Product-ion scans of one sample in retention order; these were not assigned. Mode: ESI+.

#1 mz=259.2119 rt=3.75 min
242.1624 12
241.1290 39
227.1531 23
223.1043 5
214.1324 7
213.1247 14
201.0471 9
200.0279 6
199.0133 9
189.1475 3
185.0954 7
161.1669 4
146.8979 3
126.1674 4
125.0471 5
59.0010 100

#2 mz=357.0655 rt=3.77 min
348.7274 15
341.0654 9
340.1117 10
339.1850 34
338.3100 8
325.2461 10
312.1747 18
311.2754 20
294.1970 7
293.2155 10
287.1336 5
283.1476 9
270.0276 8
268.9700 100
267.9714 23
267.0705 20
251.0975 7
245.1429 43
239.0942 5
195.1038 6
133.0290 7
115.0762 10

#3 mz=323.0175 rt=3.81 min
314.0244 6
306.1759 21
305.1933 100
304.2602 16
295.2481 14
291.1622 28
288.0974 6
287.1996 12
280.2383 53
277.2637 8
265.1317 7
251.2039 6
247.1355 6
239.1361 20
235.1290 13
228.1505 5
211.2673 5
209.1151 6
208.1411 6
193.8510 6
193.1321 5
136.9847 24

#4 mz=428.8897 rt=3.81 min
359.0273 43
341.0165 32
318.9210 9
225.0425 3
208.9524 55
167.0547 3
149.0443 16
98.9840 100

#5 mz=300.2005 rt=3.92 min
283.1424 100
282.1982 48
268.1659 14
255.1732 9
254.0909 3
242.1689 6
241.1043 5
240.0542 4
237.0797 3
224.1386 3
219.1642 8
200.1252 4
199.0717 10
182.8821 3
171.2055 3
136.0366 4
123.1483 2

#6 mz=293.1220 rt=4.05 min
276.2045 21
275.1962 100
261.0912 9
258.1515 16
257.1362 15
250.2800 9
249.1507 6
247.1909 6
243.1672 5
237.1973 6
234.1426 8
229.0467 4
223.1716 5
206.0860 7
202.0712 23
194.1070 4
193.1233 64
151.0668 4
149.0586 6
136.9326 69
131.1409 5
123.1078 9

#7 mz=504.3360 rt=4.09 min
496.1810 24
495.3316 30
487.3731 64
486.1715 100
472.5702 26
469.2137 13
459.2939 38
458.3305 7
453.1115 11
451.2742 12
446.2224 15
444.5063 10
442.1427 24
441.1078 37
437.3107 10
423.3158 22
418.9746 13
382.8211 8
363.2950 11
294.1520 9
264.9160 20
242.0653 18

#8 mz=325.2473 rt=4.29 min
308.1833 64
307.2206 32
291.1403 12
290.1829 100
273.1663 19
272.1881 27
262.2017 5
255.1539 10

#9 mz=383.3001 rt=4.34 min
365.1488 18
351.2635 3
349.0965 21
347.3431 2
325.2109 100
247.9314 12
175.0907 2

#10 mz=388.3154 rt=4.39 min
371.2180 25
370.1588 67
356.2089 6
352.1952 20
350.1467 14
344.1396 5
343.1811 28
342.3185 5
330.3148 100
329.0422 5
328.1131 4
325.1303 38
312.2194 7
311.1304 4
310.3084 3
307.1851 26
302.8544 5
300.1461 6
294.3533 5
260.2373 3
221.0719 5
183.0909 3

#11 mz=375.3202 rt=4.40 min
358.1757 11
357.2018 17
319.1459 5
307.1717 38
289.1614 8
257.1319 9
256.1276 7
249.1084 5
234.0867 100
233.0832 75
221.1096 6
217.1000 7
216.0975 9
205.0599 13
204.0568 12
172.1506 6
172.1323 13
171.1487 12
165.0730 8
143.0518 6
141.0725 5
139.0570 5

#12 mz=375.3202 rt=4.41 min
359.0655 12
358.3615 9
357.3067 97
343.3109 6
339.1703 19
331.1955 11
330.2817 13
329.2349 8
321.1640 11
312.3067 58
307.1843 51
305.3204 12
294.2324 62
293.2763 5
276.2040 7
257.1494 12
249.0060 6
243.0273 6
233.0849 11
216.0702 8
212.1181 12
172.1549 100

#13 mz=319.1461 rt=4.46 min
302.2958 10
301.2113 100
287.1823 7
284.2495 7
283.1638 16
275.1468 5
274.2000 7
269.9825 4
259.2437 4
257.2204 3
251.2892 2
243.1360 4
221.1298 9
215.0719 3
208.8799 4
206.0295 4
191.0764 6
171.0980 4
167.1328 3
156.1189 2
147.0176 5
101.9957 3

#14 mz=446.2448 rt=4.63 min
431.0086 3
430.0456 100
429.2039 34
428.2044 39
414.2932 8
402.1306 6
401.0364 16
386.2858 4
383.1843 26
369.3542 3
365.1066 16
361.1408 3
343.1523 3
341.9911 4
329.4026 3
324.3144 3
292.1284 5
289.1302 6
275.2128 3
245.0498 4
221.0348 29
163.0102 3

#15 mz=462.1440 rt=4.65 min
445.1150 100
444.2477 19
427.2057 3
418.1563 3
416.9948 6
404.2917 3
399.2641 5
398.2481 3
393.1212 3
381.2437 4
376.9290 2
367.2237 2

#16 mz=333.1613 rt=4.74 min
315.9940 46
315.1417 100
297.0751 14
290.3185 34
289.2133 15
277.2138 6
273.7234 15
270.2874 6
259.0697 7
255.0835 26
249.0143 6
239.2438 6
237.2614 6
230.9819 7
223.2001 8
221.1238 70
220.1171 6
217.2193 6
197.2032 6
187.0493 7
168.1797 11
136.9949 7

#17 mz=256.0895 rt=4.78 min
239.1011 33
238.0398 100
237.1405 23
225.0015 58
224.0549 8
220.1718 7
214.2001 4
207.0793 11
197.0049 3
179.1676 4
111.0585 4

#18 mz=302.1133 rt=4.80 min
285.2038 81
284.1738 100
274.2325 26
272.1113 10
267.1329 7
266.2201 28
257.1719 72
256.2214 8
246.0104 9
244.1889 12
243.2144 11
241.1498 9
239.1825 11
238.1563 15
230.0461 5
226.2295 5
224.1591 7
218.2164 9
207.1525 7
203.1324 12
200.1248 10
182.1420 5

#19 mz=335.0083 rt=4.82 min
317.2235 37
317.1647 22
303.2079 10
296.1829 10
251.0930 12
223.1064 19
222.1137 41
221.1100 100
208.1296 33
160.0797 17
151.1105 17
128.9527 18

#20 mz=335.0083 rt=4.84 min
318.1175 10
317.1472 100
303.1281 8
299.2296 13
291.3610 6
289.1925 8
279.1344 3
275.1883 3
272.1729 3
265.2484 7
249.0755 3
239.0937 5
235.1849 3
233.0554 4
229.1401 4
222.0038 3
221.1192 17
214.0157 4
208.1212 5
201.2016 7
107.0894 2
85.0144 3

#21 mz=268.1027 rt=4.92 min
251.1158 13
250.0575 21
232.1473 2
169.1088 2
135.9422 100

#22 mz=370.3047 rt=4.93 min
328.0808 100
304.9315 13
256.2678 11
252.8933 11
221.1101 26
188.0113 11
151.0532 15
150.1038 12
128.9523 19
124.0342 11

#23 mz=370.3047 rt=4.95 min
361.7623 19
353.2328 46
352.1441 55
338.2213 13
335.1320 8
334.2601 6
329.0092 5
328.0862 10
327.2950 4
325.8383 5
325.0977 100
317.1593 7
312.1065 11
307.1981 30
293.1469 4
289.1405 8
285.0540 6
282.1436 10
280.8829 4
271.1957 5
270.1006 5
267.1026 5

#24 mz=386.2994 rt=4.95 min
350.2292 100
348.2113 12
333.6862 8
330.0309 8
323.1857 12
221.1085 12
157.2032 8
156.1623 7
145.0801 6
112.8619 6
111.9018 8

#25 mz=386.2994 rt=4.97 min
369.2033 18
368.2792 100
350.9990 9
350.2435 56
348.2292 11
342.1427 18
341.2175 99
328.2180 12
323.1333 34
310.2743 12
305.1641 14
283.1774 10
281.1211 13
278.2059 8
267.1929 7
256.0520 8
248.2684 8
245.1477 7
229.0196 10
193.2307 9
185.1170 8
127.0455 14

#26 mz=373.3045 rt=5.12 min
357.0363 100
356.2020 27
355.2428 64
341.2478 5
338.1225 6
328.2294 66
319.1978 8
313.1021 4
310.1512 18
301.3052 5
299.0966 4
292.1823 8
290.1369 15
288.1836 4
273.1295 4
272.3288 5
263.0887 4
247.1632 6
232.9524 14
228.1142 5
187.0753 10
171.0957 6

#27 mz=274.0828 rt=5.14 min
259.1036 10
257.1758 100
256.2848 26
255.0552 6
238.1445 6
229.9467 4
218.1827 5
216.1876 6
185.0920 4
180.0923 11
173.0200 18
159.1518 3
143.0436 8
139.1423 5

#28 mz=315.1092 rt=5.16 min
298.2310 47
297.2468 100
282.1927 9
270.2308 31
269.3390 14
267.1404 9
257.1058 36
255.0504 9
252.1235 21
249.2294 12
247.0452 9
239.0491 9
237.1131 10
227.2132 20
217.2639 17
216.1496 39
192.0288 13
189.0554 17
187.1307 35
186.1610 24
184.0739 8
176.0881 27

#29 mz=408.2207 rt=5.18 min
391.2125 25
390.1682 100
373.2173 4
372.0828 2
364.9617 2
363.1738 19
350.3291 3
345.1565 11
307.3038 3
276.2153 2
263.0962 2
249.0010 2

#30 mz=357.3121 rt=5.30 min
340.2069 64
339.1606 82
329.2290 10
325.1681 15
324.2909 8
321.1922 9
312.1799 23
311.2047 9
308.2876 6
297.1359 34
294.1491 100
276.1999 25
275.2216 7
268.9607 12
257.2220 9
245.0704 51
236.2157 6
227.0363 22
196.1063 6
132.9542 16
114.9795 17
113.0378 11

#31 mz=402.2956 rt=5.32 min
385.2020 10
384.1414 35
370.2968 4
367.1673 4
366.2745 16
357.1405 86
344.2385 14
342.1714 3
339.1223 100
325.2602 3
321.2618 13
313.1180 3
307.2794 4
304.2077 8
292.2232 7
291.2258 4
270.9550 3
232.9867 12
222.0387 3
194.1801 3
172.0718 3
169.0264 3

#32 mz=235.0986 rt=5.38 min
218.0888 47
217.0742 69
208.0640 5
207.1057 4
206.0903 100
204.0748 7
199.1672 15
193.0241 3
192.1421 3
189.1364 55
179.1231 7
175.0560 7
170.0145 5
163.0766 4
161.1164 5
159.1119 4
151.9962 41
151.1771 9
139.9186 9
125.0595 6
119.0865 8
96.1314 12

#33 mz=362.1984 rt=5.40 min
345.1410 92
344.4175 18
328.2489 4
327.2150 2
326.1548 2
317.1780 5
315.1645 2
299.2298 5
279.1280 100
206.0743 15
170.1013 4
159.1535 5
157.1412 10

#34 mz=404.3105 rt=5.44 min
387.2948 11
386.1883 100
368.3127 6
360.2724 6
359.2337 31
345.8477 3
344.3977 3
341.1693 25
327.1718 2
323.1648 5
321.1320 5
318.8970 3
294.2585 19
276.2093 33
247.0493 44
233.1219 6
228.1129 11
221.0576 2
212.2052 3
185.1022 16
172.1790 5
158.1247 2

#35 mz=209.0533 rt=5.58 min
192.1088 4
191.1115 13
181.9418 3
180.9806 100
180.1898 7
167.0336 4
165.0396 4
140.9454 3
127.0529 38

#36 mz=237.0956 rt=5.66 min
237.0966 100
219.1730 1
219.1372 2
208.0694 8
195.0354 68
183.0742 3
181.0257 2
154.0227 8
152.9894 1
134.9782 5
116.9677 35
96.0806 4

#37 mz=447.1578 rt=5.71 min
438.9644 6
431.2180 42
430.4304 64
429.2160 100
414.9991 8
413.3006 9
411.1063 18
404.9610 6
402.2555 13
397.2818 5
389.2775 15
387.2407 10
376.2891 9
359.3038 13
327.0189 5
289.2149 19
263.9853 6
263.1418 7
249.2039 6
233.0537 10
172.1599 13
141.1425 13

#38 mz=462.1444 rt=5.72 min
444.2405 28
428.5072 22
417.1364 16
359.0279 65
341.0165 58
314.0456 18
224.0815 23
199.9510 18
174.8148 18
159.0797 16
138.9457 19
128.9532 100
91.0644 17
90.0909 15

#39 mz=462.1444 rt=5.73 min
447.3919 3
445.1925 100
444.2494 45
443.3694 9
430.1390 5
429.0940 4
426.1656 12
418.2419 4
417.2862 21
404.1672 4
403.0140 3
402.1501 4
400.2827 5
399.1211 8
377.3279 9
364.4425 3
359.2830 3
319.2981 4
290.1284 6
225.2668 4
217.1021 3
158.9718 2

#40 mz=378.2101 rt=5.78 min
361.1867 100
360.2159 13
344.2567 2
295.0725 93
294.1672 4
251.1015 13
249.1050 4
237.0813 4
207.9844 10
173.1084 4
171.0724 5
170.1250 3
154.0735 3

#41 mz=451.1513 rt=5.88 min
434.1727 10
433.2396 100
419.2697 20
406.9009 6
406.2177 10
405.1755 8
397.4684 7
395.0757 19
393.2408 15
390.2964 9
388.2042 11
387.2722 10
366.2009 7
355.2466 5
347.1961 6
339.3446 5
331.3082 5
295.1287 9
249.0790 6
247.0984 5
224.0104 14
221.0763 5

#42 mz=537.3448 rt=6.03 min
537.3435 13
416.0356 62
415.0341 13
360.0288 18
359.0308 11
345.9767 34
344.9749 20
342.0160 14
300.0612 95
299.0607 100
282.0503 77
281.0500 67
226.0794 38
224.0825 36
223.0627 21
221.0835 12
209.0538 29
207.0560 18
167.0554 16
150.0432 24
149.0443 95
147.0653 9

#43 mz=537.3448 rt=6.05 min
528.8680 7
528.1570 3
520.1048 100
519.4226 28
505.2413 2
504.1107 32
501.3613 3
492.1257 3
479.3547 9
474.2655 5
314.1604 9
312.2038 10
296.1577 33
294.2328 12
282.0244 12
280.9482 10
278.2063 7
226.0096 34
225.0634 5
223.9718 96
208.9037 4
207.0059 10

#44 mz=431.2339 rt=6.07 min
414.2537 4
413.2736 11
395.1606 2
343.0246 10
342.0782 3
321.8464 2
320.9022 100
320.0055 4
318.8701 48
222.0183 3
221.0403 21
210.9065 4
208.8593 10

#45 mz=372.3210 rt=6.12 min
356.9204 3
356.0415 100
355.3834 16
354.2899 27
340.1857 3
334.2592 8
327.1252 13
326.2859 3
314.3831 3
309.2003 8
296.2130 4
295.2354 12
291.1917 2
259.1319 2

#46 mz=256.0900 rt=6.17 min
238.0226 100
237.0637 7
208.9743 47
201.0442 7
200.0225 29
181.0518 4
178.9605 7

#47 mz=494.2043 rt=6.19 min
466.8166 9
454.5309 9
393.0843 100
337.0237 28
305.1242 11
273.9184 8
269.0002 10
225.9919 10
224.9880 20
164.9187 13
139.0784 10

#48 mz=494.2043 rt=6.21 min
485.7059 10
477.2878 18
476.2902 82
475.4744 8
462.3417 20
461.3073 5
459.2072 19
458.2338 16
450.0266 10
449.2153 100
447.4558 6
435.9182 5
434.2834 8
431.2073 26
417.4993 9
413.1997 13
403.2763 4
395.3139 5
393.0312 4
347.7020 5
309.2106 4
307.2008 9

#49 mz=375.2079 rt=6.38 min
358.1947 100
357.2682 43
343.2689 14
330.2838 5
329.2558 6
328.2290 16
311.1772 27
310.2200 24
294.2009 5
293.1519 28
292.1587 26
291.1467 4
277.1586 6
270.1541 6
233.0492 8
226.1532 24
221.0347 57
210.0664 17
200.2172 4
185.1464 14
172.0451 5
168.1030 5

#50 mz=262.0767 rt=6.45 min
245.1672 14
244.1788 23
243.2541 11
227.2430 2
202.1902 3
177.9776 100
177.0014 5
176.1381 2
173.1267 2
164.1576 2
149.1266 3

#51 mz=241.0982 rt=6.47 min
223.0730 100
222.0319 76
210.0831 17
209.0435 14
181.2213 3
155.0927 2

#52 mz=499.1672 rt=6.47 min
495.9270 6
434.7587 6
407.0786 8
318.2049 7
264.2296 6
262.0769 90
261.0820 12
260.0802 100
218.8303 6
155.8149 6
116.9270 5
116.0778 7
115.0753 13

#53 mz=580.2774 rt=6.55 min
563.4722 6
562.4617 12
561.8089 4
548.3729 4
547.3594 3
545.3472 3
544.1639 2
535.1645 3
534.2056 3
522.4001 11
519.4016 3
517.2811 4
504.3987 3
343.9622 22
240.1007 2
238.0291 100
220.1524 3

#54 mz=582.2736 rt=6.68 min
573.9465 5
573.2501 13
565.4424 3
564.3301 16
563.4349 4
550.3995 4
547.3453 5
539.3094 8
537.3596 3
526.1840 3
524.6318 6
523.4134 10
519.3453 4
505.6778 3
501.3547 3
488.4831 4
441.3471 5
374.0725 3
346.0508 8
240.0432 100
239.1167 6
238.0191 12

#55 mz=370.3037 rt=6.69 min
334.2341 100
328.0801 20
327.0767 3
295.7292 2
254.2941 3
195.0345 13
137.0449 5
113.9843 3

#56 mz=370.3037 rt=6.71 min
353.2896 11
352.2406 27
335.1596 4
334.2009 100
332.1505 2
328.1255 2
325.1498 12
312.1822 3
307.1909 4
281.9728 3
281.1961 2
241.1717 7
233.9756 3

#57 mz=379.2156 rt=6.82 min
362.1563 100
361.2237 15
347.2818 5
296.0869 73
295.1011 28
262.1604 2
209.0672 4
207.9803 4
195.0390 2
174.1516 3
173.1989 4
172.1497 3
171.0673 5
170.0966 3

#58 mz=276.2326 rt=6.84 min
259.1405 100
258.1365 18
249.1906 2
241.0842 8
231.0779 3
221.1380 4
217.2195 3
212.9444 3
193.0584 6
175.1702 13
171.0907 5
165.1303 8
161.0645 14
155.0918 2
147.1169 2
146.1187 3
144.9476 2

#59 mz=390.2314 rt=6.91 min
373.1777 100
372.2379 18
352.2142 3
337.2126 2
334.2547 4
332.2669 3
307.1078 66
263.1428 3
251.2290 4
211.0676 12
206.1418 7
187.1629 8
185.1520 7
170.1307 3
168.1155 3
139.9817 2

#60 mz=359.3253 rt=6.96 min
343.3571 3
342.1489 100
341.1607 36
324.2777 7
323.2610 3
314.1453 5
312.2563 12
311.1736 46
296.2713 8
294.2061 45
293.1879 11
278.1996 3
277.2383 8
224.0301 4
211.0556 39
210.0996 91
193.0192 12
185.0301 19
182.1741 3
168.0680 2

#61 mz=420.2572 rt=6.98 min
411.7599 3
403.2346 10
402.2957 11
388.2823 2
384.2308 2
375.1588 100
357.2636 6
343.1481 14
294.1356 3
276.1620 3
215.0539 62
127.1144 2

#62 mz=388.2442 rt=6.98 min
370.2471 29
352.2455 100
334.2045 86
327.8028 29
319.2549 32
305.1395 64
221.1081 37
211.7597 31
206.0719 50
198.8467 25
163.0754 37
126.8742 31
98.9840 42
91.8598 26

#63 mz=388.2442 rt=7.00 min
371.2192 46
370.2992 55
353.1526 10
352.1820 38
350.1607 17
343.2421 100
334.3543 11
328.1018 10
325.2220 10
305.3306 12
300.1723 21
299.2813 13
296.3163 13
287.1601 12
276.0142 7
265.1970 7
260.2284 7
256.8879 7
247.1807 12
182.0239 16
163.0332 10
146.0864 8

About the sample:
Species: Mus musculus
Mass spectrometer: LTQ Orbitrap Velos
Treatment: mock (PBS)
Extract: MPLEx chloroform/methanol, lipid phase
Material: brain cortex
Time: 2 days
Strain: C57BL/6J
Method: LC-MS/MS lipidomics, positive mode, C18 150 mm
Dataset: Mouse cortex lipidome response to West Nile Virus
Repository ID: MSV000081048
